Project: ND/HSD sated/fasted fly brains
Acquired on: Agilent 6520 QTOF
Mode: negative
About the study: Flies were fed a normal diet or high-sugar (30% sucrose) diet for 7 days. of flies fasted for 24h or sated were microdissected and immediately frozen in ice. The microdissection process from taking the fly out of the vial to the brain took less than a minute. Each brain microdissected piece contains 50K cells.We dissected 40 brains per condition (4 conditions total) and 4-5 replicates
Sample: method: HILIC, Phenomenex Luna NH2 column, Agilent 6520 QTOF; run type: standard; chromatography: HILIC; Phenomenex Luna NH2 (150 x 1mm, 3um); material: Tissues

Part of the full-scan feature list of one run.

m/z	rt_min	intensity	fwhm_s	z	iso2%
285.049	33.05	9.1e2	13	-	-
397.870	33.06	6.3e2	10	-	-
156.946	33.10	1.1e3	8	-	-
208.070	33.13	1.6e3	10	-	-
212.912	33.13	6.1e2	11	-	-
227.199	33.13	5.8e2	11	-	-
311.900	33.15	7.1e2	16	-	-
256.238	33.15	6.1e2	7	-	-
435.080	33.23	7.7e2	39	-	-
235.183	33.35	7.8e2	20	-	-
199.168	33.43	7.2e2	8	-	-
261.060	33.46	5.5e2	26	-	-
249.022	33.50	1.4e3	18	-	-
807.991	33.50	7.3e2	111	-	-
412.824	33.51	9.5e2	28	-	-
430.835	33.53	7.9e2	22	-	-
435.085	33.53	7.6e2	7	-	-
474.842	33.55	1.5e3	42	-	-
258.923	33.55	1.4e3	19	-	-
209.066	33.56	7.5e2	14	-	-
272.881	33.56	6.3e2	31	-	-
354.854	33.58	6.5e2	87	-	-
256.236	33.58	6.3e2	15	-	-
195.035	33.58	5.6e2	26	-	-
293.890	33.60	1.3e3	30	-	-
312.984	33.60	6.0e2	27	-	-
475.840	33.60	5.9e2	40	-	-
605.996	33.60	5.5e2	68	-	-
253.021	33.61	1.1e3	92	-	-
114.925	33.61	9.1e2	11	-	-
335.902	33.61	7.7e2	19	-	-
233.041	33.61	6.8e2	6	-	-
209.069	33.63	8.3e2	19	-	-
152.930	33.63	7.4e2	26	-	-
235.178	33.63	7.1e2	5	-	-
212.915	33.65	8.3e2	7	-	-
1042.040	33.65	7.0e2	42	-	-
196.904	33.66	8.7e2	79	-	-
339.034	33.66	5.7e2	53	-	-
161.027	33.68	6.1e2	21	-	-
274.883	33.70	7.0e2	8	-	-
194.904	33.71	9.8e2	34	-	-
263.040	33.71	5.8e2	26	-	-
287.910	33.73	1.2e3	32	-	-
227.201	33.73	7.0e2	35	-	-
534.805	33.73	6.7e2	5	-	-
396.864	33.75	1.6e3	109	-	-
258.921	33.75	1.4e3	78	-	-
294.889	33.75	1.1e3	57	-	-
727.993	33.75	8.0e2	45	-	-
338.897	33.75	6.0e2	24	-	-
706.995	33.75	5.9e2	43	-	-
311.903	33.76	7.9e2	45	-	-
137.936	33.76	5.7e2	24	-	-
281.244	33.76	5.6e2	6	-	-
165.020	33.76	5.5e2	25	-	-
156.945	33.78	1.5e3	35	-	-
214.913	33.78	1.1e3	28	-	-
168.960	33.78	5.5e2	13	-	-
312.900	33.80	9.3e2	37	-	-
337.901	33.80	8.5e2	7	-	-
534.813	33.80	6.0e2	5	-	-
275.107	33.80	5.7e2	36	-	-
121.028	33.81	9.2e2	6	-	-
120.038	33.81	8.6e2	19	-	-
209.068	33.81	7.9e2	30	-	-
490.798	33.81	6.2e2	52	-	-
442.866	33.81	6.0e2	50	-	-
365.887	33.81	5.5e2	37	-	-
150.936	33.83	9.6e2	27	-	-
141.015	33.83	6.0e2	8	-	-
325.018	33.85	8.6e2	64	-	-
209.934	33.85	8.6e2	26	-	-
241.215	33.85	6.4e2	19	-	-
274.878	33.86	1.1e3	19	-	-
354.851	33.86	6.7e2	20	-	-
115.076	33.88	9.6e2	24	-	-
112.985	33.88	6.0e2	22	-	-
285.049	33.91	9.0e2	4	-	-
1042.031	34.01	5.9e2	7	-	-
177.041	34.08	8.3e2	9	-	-
435.085	34.10	1.1e3	23	-	-
261.060	34.10	6.6e2	23	-	-
137.936	34.11	5.7e2	23	-	-
270.883	34.16	1.4e3	66	-	-
354.856	34.16	7.4e2	8	-	-
335.902	34.16	7.0e2	54	-	-
193.054	34.18	1.4e3	67	-	-
186.973	34.18	9.4e2	32	-	-
1062.016	34.18	5.4e2	16	-	-
311.899	34.20	9.2e2	12	-	-
412.822	34.20	8.7e2	15	-	-
150.934	34.20	8.0e2	14	-	-
121.031	34.20	7.9e2	35	-	-
194.933	34.20	7.3e2	8	-	-
490.801	34.20	5.4e2	23	-	-
194.906	34.21	1.0e3	22	-	-
121.028	34.21	8.2e2	21	-	-
272.878	34.21	6.5e2	8	-	-
256.234	34.21	6.2e2	21	-	-
338.899	34.23	5.7e2	11	-	-
199.169	34.25	7.3e2	19	-	-
212.074	34.25	6.4e2	54	-	-
727.998	34.25	6.2e2	13	-	-
1042.042	34.25	6.0e2	20	-	-
212.915	34.26	6.0e2	11	-	-
263.038	34.26	5.6e2	6	-	-
271.086	34.33	6.4e2	6	-	-
289.907	34.33	6.0e2	13	-	-
417.076	34.38	6.6e2	21	-	-
287.911	34.40	1.1e3	50	-	-
958.972	34.40	8.9e2	60	-	-
337.895	34.40	5.5e2	21	-	-
294.888	34.41	1.1e3	8	-	-
339.033	34.46	5.9e2	7	-	-
312.984	34.46	5.5e2	24	-	-
233.048	34.50	5.8e2	9	-	-
287.913	34.53	7.3e2	6	-	-
235.179	34.55	6.9e2	5	-	-
209.068	34.58	7.8e2	18	-	-
606.001	34.58	6.1e2	9	-	-
212.913	34.61	7.4e2	13	-	-
256.237	34.61	6.3e2	4	-	-
233.046	34.61	6.1e2	12	-	-
249.027	34.63	1.2e3	18	-	-
196.906	34.70	7.4e2	33	-	-
270.882	34.71	1.3e3	16	-	-
129.091	34.71	6.7e2	20	-	-
235.184	34.73	6.1e2	10	-	-
1034.991	34.75	1.1e3	55	-	-
161.027	34.75	8.2e2	6	-	-
339.034	34.75	5.4e2	10	-	-
193.052	34.76	1.3e3	12	-	-
194.931	34.76	7.1e2	12	-	-
209.068	34.78	8.8e2	17	-	-
193.056	34.80	1.3e3	10	-	-
287.912	34.80	1.2e3	7	-	-
272.881	34.80	6.7e2	61	-	-
285.046	34.81	1.3e3	55	-	-
417.070	34.81	6.9e2	14	-	-
337.897	34.83	8.3e2	51	-	-
263.046	34.83	6.3e2	6	-	-
281.250	34.83	5.9e2	17	-	-
199.168	34.85	7.1e2	12	-	-
270.881	34.88	1.6e3	19	-	-
289.910	34.88	6.0e2	22	-	-
534.804	34.88	5.6e2	23	-	-
249.025	34.91	1.5e3	21	-	-
121.030	34.91	8.6e2	30	-	-
194.904	34.93	1.1e3	30	-	-
112.984	34.93	8.2e2	13	-	-
205.160	34.93	6.5e2	92	-	-
194.932	34.93	6.3e2	4	-	-
209.066	34.95	7.6e2	14	-	-
338.895	34.98	6.0e2	36	-	-
275.107	35.00	6.8e2	18	-	-
174.060	35.01	6.0e2	11	-	-
285.049	35.03	1.1e3	10	-	-
412.826	35.03	7.6e2	55	-	-
116.962	35.03	5.7e2	28	-	-
312.905	35.08	6.2e2	12	-	-
194.935	35.11	6.8e2	9	-	-
605.998	35.13	6.6e2	30	-	-
312.983	35.15	6.1e2	8	-	-
294.889	35.16	1.1e3	62	-	-
209.068	35.16	9.3e2	24	-	-
706.995	35.16	7.2e2	39	-	-
233.045	35.16	6.5e2	20	-	-
371.870	35.16	5.9e2	34	-	-
192.903	35.18	1.5e3	24	-	-
165.020	35.18	6.6e2	15	-	-
430.832	35.18	5.8e2	28	-	-
194.908	35.20	1.2e3	7	-	-
261.057	35.20	8.7e2	59	-	-
456.830	35.20	5.5e2	5	-	-
135.971	35.21	6.6e2	24	-	-
175.163	35.21	6.5e2	39	-	-
311.901	35.23	8.5e2	46	-	-
137.936	35.25	8.0e2	16	-	-
227.201	35.25	6.7e2	29	-	-
354.856	35.26	5.8e2	19	-	-
366.887	35.28	1.1e3	94	-	-
174.060	35.28	5.6e2	15	-	-
412.821	35.31	6.7e2	15	-	-
983.996	35.33	1.8e3	75	-	-
209.935	35.35	7.7e2	62	-	-
194.935	35.36	8.3e2	27	-	-
263.045	35.36	6.6e2	13	-	-
212.074	35.38	6.0e2	8	-	-
141.012	35.40	6.6e2	9	-	-
152.932	35.41	8.0e2	12	-	-
214.910	35.45	7.6e2	11	-	-
330.990	35.45	6.1e2	29	-	-
274.880	35.46	9.2e2	41	-	-
794.011	35.46	6.0e2	21	-	-
345.008	35.51	5.7e2	21	-	-
372.867	35.53	7.5e2	18	-	-
249.025	35.56	1.6e3	30	-	-
214.912	35.56	1.0e3	68	-	-
365.884	35.56	5.5e2	15	-	-
